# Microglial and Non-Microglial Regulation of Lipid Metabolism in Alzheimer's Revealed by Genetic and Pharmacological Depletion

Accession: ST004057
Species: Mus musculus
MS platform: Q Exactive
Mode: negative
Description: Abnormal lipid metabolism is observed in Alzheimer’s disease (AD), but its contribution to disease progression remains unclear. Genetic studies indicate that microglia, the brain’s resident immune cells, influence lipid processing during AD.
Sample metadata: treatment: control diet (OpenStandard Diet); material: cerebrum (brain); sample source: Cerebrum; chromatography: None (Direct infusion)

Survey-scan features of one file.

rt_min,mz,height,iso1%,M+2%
0.86,758.531,3.0e4,-,-
0.86,800.541,2.8e4,-,-
0.86,790.550,2.7e4,-,-
0.86,785.550,2.6e4,-,-
0.86,814.558,2.5e4,-,-
0.86,901.541,2.3e4,71,-
0.86,774.525,2.2e4,-,-
0.86,806.495,2.1e4,-,-
0.87,573.310,4.0e4,-,-
0.87,559.294,3.9e4,-,-
0.87,602.316,2.9e4,-,-
0.87,691.373,2.4e4,-,-
0.88,594.960,1.5e4,-,-
0.90,806.527,2.5e4,-,-
0.90,812.537,2.5e4,-,-
0.90,628.369,2.1e4,-,-
0.90,834.559,1.9e4,-,-
0.91,861.546,1.8e4,-,-
0.91,702.468,1.7e4,-,-
0.91,773.992,1.6e4,-,-
0.92,788.972,1.6e4,-,-
0.92,619.915,4.7e4,-,-
0.92,888.555,4.1e4,-,-
0.92,842.525,2.2e4,-,-
0.93,735.977,1.7e4,-,-
0.96,643.947,1.6e4,-,-
0.99,685.500,1.9e4,-,-
0.99,777.510,3.6e4,-,-
0.99,750.497,3.0e4,-,-
0.99,736.483,2.7e4,-,-
0.99,691.454,2.4e4,-,-
0.99,845.562,1.8e4,-,-
0.99,846.636,1.7e4,-,-
0.99,848.634,1.7e4,-,-
1.02,647.346,2.8e4,-,-
1.03,901.541,3.1e4,40,-
1.03,724.429,2.7e4,-,-
1.03,797.529,2.7e4,-,-
1.03,760.985,2.0e4,-,-
1.03,702.468,1.6e4,-,-
1.05,934.940,1.8e4,-,-
1.05,677.446,1.6e4,-,-
1.05,834.559,1.8e4,-,-
1.05,747.977,1.6e4,-,-
1.05,815.561,1.5e4,-,-
1.06,808.510,2.4e4,79,-
1.06,749.477,1.7e4,-,-
1.06,842.544,1.5e4,-,-
1.07,892.530,2.1e4,-,-
1.07,586.494,1.8e4,-,-
1.07,770.949,1.7e4,-,-
1.07,848.633,1.7e4,-,-
1.07,842.587,1.6e4,-,-
1.08,737.490,3.2e4,-,-
1.08,724.264,1.5e4,-,-
1.11,773.490,1.7e4,-,-
1.12,818.525,1.8e4,-,-
1.14,568.967,1.5e4,-,-
1.18,850.521,2.5e4,-,-
1.19,784.431,1.7e4,-,-
1.19,774.525,2.1e4,-,-
1.19,728.008,1.7e4,-,-
1.19,806.527,1.6e4,-,-
1.24,974.826,1.9e4,-,-
1.24,834.559,1.8e4,-,-
1.25,905.617,2.6e4,-,-
1.25,875.426,1.8e4,-,-
1.26,690.462,1.7e4,-,-
1.26,757.936,3.7e4,-,-
1.26,833.514,3.4e4,-,-
1.26,652.448,3.0e4,-,-
1.26,718.463,2.9e4,-,-
1.26,812.577,1.9e4,-,-
1.26,988.841,1.7e4,-,-
1.27,596.415,2.4e4,-,-
1.28,694.953,2.7e4,-,-
1.28,871.930,2.6e4,-,-
1.29,680.954,2.1e5,-,-
1.29,920.923,1.9e5,23,-
1.29,820.930,1.6e5,-,-
1.29,720.937,1.6e5,-,-
1.29,954.924,1.3e5,29,-
1.29,986.913,1.2e5,-,-
1.29,733.933,1.1e5,-,-
1.29,554.951,1.1e5,-,-
1.29,604.948,8.1e4,-,-
1.29,704.942,8.0e4,-,-
1.29,688.946,7.4e4,-,-
1.29,770.933,7.2e4,-,-
1.29,786.928,4.9e4,-,-
1.29,695.474,4.3e4,-,-
1.29,833.550,3.8e4,-,-
1.29,936.917,3.8e4,-,-
1.29,980.934,2.8e4,-,-
1.29,758.531,2.8e4,-,-
1.29,864.566,2.1e4,-,-
1.29,797.529,1.8e4,-,-
1.30,654.945,1.8e5,22,52
1.30,840.932,1.0e5,-,-
1.30,678.905,8.6e4,-,-
1.30,886.920,7.1e4,-,-
1.30,670.940,6.6e4,-,-
1.30,727.443,6.2e4,-,-
1.30,804.935,5.8e4,-,-
1.30,893.929,4.7e4,-,-
1.30,790.550,3.6e4,-,-
1.30,836.924,3.4e4,-,-
1.30,729.404,3.1e4,-,-
1.30,740.424,3.0e4,-,-
1.30,718.941,2.7e4,-,-
1.30,809.550,2.4e4,-,-
1.30,996.971,2.4e4,-,-
1.30,723.949,2.2e4,-,-
1.30,570.915,2.1e4,-,-
1.31,834.931,7.7e4,-,-
1.31,628.369,2.3e4,-,-
1.32,690.942,3.3e5,-,-
1.32,740.939,1.2e5,-,-
1.32,576.447,1.2e5,-,-
1.32,824.938,1.0e5,-,-
1.32,620.943,8.5e4,-,-
1.32,922.917,6.9e4,-,-
1.32,706.936,6.5e4,-,-
1.32,741.931,6.5e4,45,-
1.32,821.933,3.9e4,-,-
1.32,653.907,3.2e4,-,-
1.32,681.441,3.1e4,-,-
1.32,644.958,2.5e4,-,-
1.32,603.947,2.3e4,-,-
1.32,603.911,2.3e4,-,-
1.32,562.917,2.1e4,-,-
1.33,580.961,3.6e5,-,-
1.33,790.936,2.6e5,28,-
1.33,724.945,1.7e5,-,-
1.33,856.926,1.7e5,-,-
1.33,574.955,1.6e5,-,-
1.33,630.958,1.1e5,-,-
1.33,568.450,1.1e5,-,-
1.33,674.947,8.0e4,-,-
1.33,610.950,7.3e4,-,-
1.33,907.925,6.0e4,-,-
1.33,792.429,5.8e4,-,-
1.33,904.927,5.8e4,-,-
1.33,910.429,5.6e4,-,-
1.33,603.321,4.3e4,-,-
1.33,566.951,4.2e4,-,-
1.33,780.515,4.1e4,-,-
1.33,623.955,4.1e4,-,-
1.33,559.455,3.6e4,-,-
1.33,606.944,3.5e4,-,-
1.33,753.900,3.3e4,-,-
1.33,773.945,3.1e4,-,-
1.33,553.967,2.9e4,-,-
1.33,862.392,2.7e4,-,-
1.33,583.942,2.4e4,-,-
1.33,705.946,2.1e4,-,-
1.33,934.941,2.0e4,-,-
1.33,995.382,1.8e4,-,-
1.33,609.442,2.2e4,-,-
1.34,590.949,3.2e5,-,-
1.34,550.947,7.8e4,-,-
1.34,651.442,7.2e4,118,-
1.34,884.424,6.8e4,-,-
1.34,659.438,6.8e4,-,-
1.34,695.906,6.7e4,-,-
1.34,745.903,5.6e4,-,-
1.34,987.917,3.4e4,79,-
1.34,646.412,1.9e4,-,-
1.35,609.947,1.5e6,-,-
1.35,576.951,6.9e5,5,-
1.35,693.442,3.7e5,-,-
1.35,624.951,3.0e5,-,-
1.35,660.446,2.8e5,-,-
1.35,658.937,2.1e5,-,-
1.35,809.429,1.9e5,-,-
1.35,551.953,1.7e5,-,-
1.35,640.946,1.5e5,-,-
1.35,756.933,1.3e5,-,-
1.35,784.935,1.2e5,-,-
1.35,892.422,1.0e5,-,-
1.35,957.922,6.6e4,-,-
1.35,730.951,6.0e4,-,-
1.35,944.883,5.7e4,-,-
1.35,575.954,5.3e4,-,-
1.35,573.310,5.2e4,-,-
1.35,967.417,3.9e4,-,-
1.35,822.925,3.7e4,-,-
1.35,556.947,3.5e4,-,-
1.35,681.959,3.4e4,-,-
1.35,622.956,3.3e4,-,-
1.35,738.943,3.2e4,-,-
1.35,825.432,3.1e4,-,-
1.35,829.397,3.1e4,-,-
1.35,570.947,2.9e4,-,-
1.35,673.952,2.9e4,-,-
1.35,830.944,2.9e4,-,-
1.35,712.403,2.7e4,-,-
1.35,573.958,2.5e4,-,-
1.35,722.949,2.4e4,-,-
1.35,803.897,2.4e4,-,-
